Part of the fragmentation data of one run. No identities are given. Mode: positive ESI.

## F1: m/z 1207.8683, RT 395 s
mz 875.459 intens 5;
mz 687.473 intens 5;
mz 672.513 intens 10;
mz 671.513 intens 20;
mz 668.491 intens 5;
mz 617.438 intens 9;
mz 617.403 intens 7;
mz 616.422 intens 23;
mz 615.426 intens 100;
mz 614.422 intens 5;
mz 565.249 intens 5;
mz 313.267 intens 5;
mz 167.084 intens 7

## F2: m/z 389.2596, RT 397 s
mz 389.259 intens 17;
mz 215.128 intens 14;
mz 209.117 intens 19;
mz 203.125 intens 18;
mz 187.093 intens 14;
mz 183.097 intens 13;
mz 173.113 intens 16;
mz 171.096 intens 21;
mz 169.082 intens 25;
mz 161.075 intens 16;
mz 159.096 intens 17;
mz 159.060 intens 19;
mz 157.081 intens 22;
mz 147.094 intens 26;
mz 147.058 intens 32;
mz 145.079 intens 31;
mz 144.070 intens 13;
mz 143.063 intens 24;
mz 137.073 intens 25;
mz 133.077 intens 33;
mz 133.042 intens 100;
mz 131.062 intens 22;
mz 121.076 intens 20;
mz 119.061 intens 41;
mz 105.043 intens 22;
mz 95.022 intens 14;
mz 93.041 intens 14;
mz 91.027 intens 14

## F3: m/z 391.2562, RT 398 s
mz 211.132 intens 12;
mz 197.114 intens 15;
mz 194.983 intens 12;
mz 183.099 intens 15;
mz 175.091 intens 14;
mz 171.096 intens 18;
mz 169.082 intens 18;
mz 163.091 intens 12;
mz 161.076 intens 28;
mz 159.096 intens 23;
mz 159.060 intens 13;
mz 157.081 intens 41;
mz 147.094 intens 25;
mz 145.079 intens 37;
mz 143.063 intens 26;
mz 142.056 intens 15;
mz 137.072 intens 14;
mz 133.079 intens 23;
mz 133.041 intens 100;
mz 131.062 intens 19;
mz 121.076 intens 20;
mz 121.040 intens 17;
mz 119.060 intens 35;
mz 109.075 intens 15;
mz 107.060 intens 14;
mz 105.043 intens 32;
mz 95.059 intens 12;
mz 93.042 intens 19

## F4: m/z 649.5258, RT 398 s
mz 647.468 intens 9;
mz 647.392 intens 21;
mz 646.473 intens 14;
mz 629.377 intens 16;
mz 613.405 intens 19;
mz 487.467 intens 14;
mz 451.447 intens 14;
mz 435.447 intens 9;
mz 434.442 intens 44;
mz 433.435 intens 100;
mz 416.426 intens 19;
mz 415.423 intens 40;
mz 412.360 intens 13;
mz 411.359 intens 69;
mz 407.421 intens 8;
mz 391.384 intens 9;
mz 366.225 intens 14;
mz 333.229 intens 35;
mz 165.143 intens 10;
mz 151.127 intens 9;
mz 137.110 intens 10;
mz 135.095 intens 11;
mz 123.092 intens 26;
mz 111.091 intens 23;
mz 109.076 intens 13;
mz 97.075 intens 13;
mz 95.059 intens 19;
mz 83.055 intens 13

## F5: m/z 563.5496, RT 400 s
mz 542.389 intens 9;
mz 536.234 intens 13;
mz 535.233 intens 29;
mz 518.225 intens 14;
mz 517.218 intens 36;
mz 492.225 intens 9;
mz 491.235 intens 12;
mz 481.305 intens 9;
mz 475.354 intens 22;
mz 463.198 intens 17;
mz 462.201 intens 30;
mz 283.275 intens 12;
mz 282.268 intens 100;
mz 265.241 intens 24;
mz 247.229 intens 26;
mz 191.164 intens 11;
mz 191.127 intens 9;
mz 173.113 intens 10;
mz 163.127 intens 10;
mz 157.081 intens 9;
mz 149.108 intens 10;
mz 147.095 intens 9;
mz 135.093 intens 30;
mz 133.076 intens 9;
mz 121.077 intens 22;
mz 111.090 intens 9;
mz 100.049 intens 11;
mz 83.057 intens 12

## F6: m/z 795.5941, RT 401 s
mz 795.591 intens 100;
mz 793.622 intens 2;
mz 793.576 intens 1;
mz 793.472 intens 1;
mz 792.619 intens 2;
mz 792.459 intens 1;
mz 779.603 intens 1;
mz 778.590 intens 1;
mz 777.581 intens 1;
mz 753.417 intens 2;
mz 736.514 intens 1;
mz 713.396 intens 1;
mz 463.377 intens 1;
mz 462.376 intens 2;
mz 461.370 intens 10;
mz 404.301 intens 1;
mz 403.297 intens 8;
mz 402.295 intens 28;
mz 377.313 intens 1;
mz 376.307 intens 2;
mz 313.263 intens 1;
mz 184.055 intens 6;
mz 171.097 intens 1;
mz 147.094 intens 1;
mz 131.063 intens 1;
mz 116.044 intens 4;
mz 95.057 intens 1;
mz 91.027 intens 1

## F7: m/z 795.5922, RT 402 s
mz 795.592 intens 100;
mz 793.642 intens 1;
mz 793.574 intens 2;
mz 793.488 intens 1;
mz 777.586 intens 1;
mz 657.490 intens 1;
mz 493.360 intens 1;
mz 489.248 intens 1;
mz 462.372 intens 3;
mz 461.368 intens 8;
mz 439.196 intens 1;
mz 404.304 intens 1;
mz 403.297 intens 9;
mz 402.295 intens 27;
mz 385.264 intens 1;
mz 376.314 intens 2;
mz 358.307 intens 1;
mz 313.263 intens 1;
mz 287.227 intens 1;
mz 245.213 intens 1;
mz 184.055 intens 3;
mz 135.092 intens 1;
mz 133.080 intens 1;
mz 121.078 intens 1;
mz 116.045 intens 5;
mz 109.073 intens 1;
mz 95.059 intens 1;
mz 93.041 intens 1

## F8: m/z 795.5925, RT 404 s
mz 795.592 intens 100;
mz 793.584 intens 1;
mz 793.472 intens 2;
mz 792.619 intens 1;
mz 792.567 intens 1;
mz 778.588 intens 1;
mz 777.577 intens 1;
mz 462.374 intens 3;
mz 461.371 intens 8;
mz 439.156 intens 1;
mz 437.304 intens 1;
mz 437.160 intens 2;
mz 435.299 intens 1;
mz 433.280 intens 2;
mz 431.270 intens 1;
mz 430.291 intens 1;
mz 404.300 intens 1;
mz 403.297 intens 7;
mz 402.295 intens 24;
mz 384.188 intens 2;
mz 376.310 intens 1;
mz 358.232 intens 1;
mz 357.233 intens 6;
mz 314.268 intens 1;
mz 313.259 intens 1;
mz 232.063 intens 1;
mz 184.055 intens 5;
mz 116.045 intens 5

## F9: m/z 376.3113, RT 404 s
mz 376.311 intens 100;
mz 374.367 intens 2;
mz 374.296 intens 2;
mz 374.196 intens 2;
mz 319.215 intens 2;
mz 299.186 intens 3;
mz 250.073 intens 3;
mz 232.061 intens 22;
mz 204.063 intens 5;
mz 197.112 intens 2;
mz 179.122 intens 2;
mz 165.101 intens 2;
mz 157.076 intens 2;
mz 155.066 intens 2;
mz 147.094 intens 2;
mz 143.061 intens 4;
mz 133.080 intens 2;
mz 133.040 intens 2;
mz 120.058 intens 2;
mz 119.062 intens 4;
mz 105.041 intens 2;
mz 105.004 intens 3;
mz 95.057 intens 2;
mz 93.043 intens 3;
mz 81.040 intens 2

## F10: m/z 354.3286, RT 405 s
mz 319.294 intens 5;
mz 309.304 intens 5;
mz 291.287 intens 5;
mz 230.126 intens 5;
mz 217.178 intens 6;
mz 203.164 intens 5;
mz 189.144 intens 4;
mz 177.147 intens 7;
mz 159.094 intens 7;
mz 155.120 intens 10;
mz 149.112 intens 5;
mz 148.053 intens 9;
mz 147.094 intens 5;
mz 145.080 intens 6;
mz 135.095 intens 10;
mz 133.077 intens 11;
mz 122.074 intens 15;
mz 109.074 intens 20;
mz 107.058 intens 9;
mz 105.044 intens 100;
mz 97.073 intens 9;
mz 95.058 intens 20;
mz 93.046 intens 6;
mz 85.072 intens 11;
mz 84.059 intens 5;
mz 81.038 intens 11;
mz 79.024 intens 12;
mz 71.055 intens 11

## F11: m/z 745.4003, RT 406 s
mz 743.606 intens 2;
mz 743.499 intens 2;
mz 743.424 intens 2;
mz 742.619 intens 3;
mz 682.414 intens 5;
mz 681.414 intens 6;
mz 679.377 intens 2;
mz 619.345 intens 2;
mz 410.274 intens 4;
mz 409.265 intens 7;
mz 403.203 intens 3;
mz 402.196 intens 5;
mz 387.299 intens 7;
mz 386.295 intens 24;
mz 386.194 intens 3;
mz 385.264 intens 29;
mz 385.190 intens 27;
mz 384.186 intens 100;
mz 383.247 intens 5;
mz 382.234 intens 3;
mz 381.284 intens 3;
mz 381.231 intens 10;
mz 380.311 intens 2;
mz 352.280 intens 8;
mz 300.047 intens 2;
mz 273.055 intens 2;
mz 272.056 intens 12;
mz 184.057 intens 5

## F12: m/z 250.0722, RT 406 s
mz 250.069 intens 4;
mz 236.062 intens 3;
mz 233.064 intens 8;
mz 232.058 intens 53;
mz 220.055 intens 3;
mz 206.077 intens 4;
mz 205.064 intens 12;
mz 204.064 intens 100;
mz 203.056 intens 49;
mz 193.084 intens 3;
mz 182.077 intens 6;
mz 181.047 intens 3;
mz 179.066 intens 5;
mz 178.057 intens 15;
mz 177.050 intens 35;
mz 176.043 intens 20;
mz 157.005 intens 3;
mz 151.032 intens 5;
mz 139.017 intens 3;
mz 129.008 intens 3;
mz 125.068 intens 3;
mz 121.004 intens 20;
mz 105.041 intens 4;
mz 105.007 intens 13;
mz 104.023 intens 4;
mz 95.057 intens 4;
mz 91.023 intens 4;
mz 81.038 intens 4

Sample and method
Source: Cyanobacteria
Instrument: maXis
Method: C18 reversed phase, ESI, maXis Q-TOF
Project: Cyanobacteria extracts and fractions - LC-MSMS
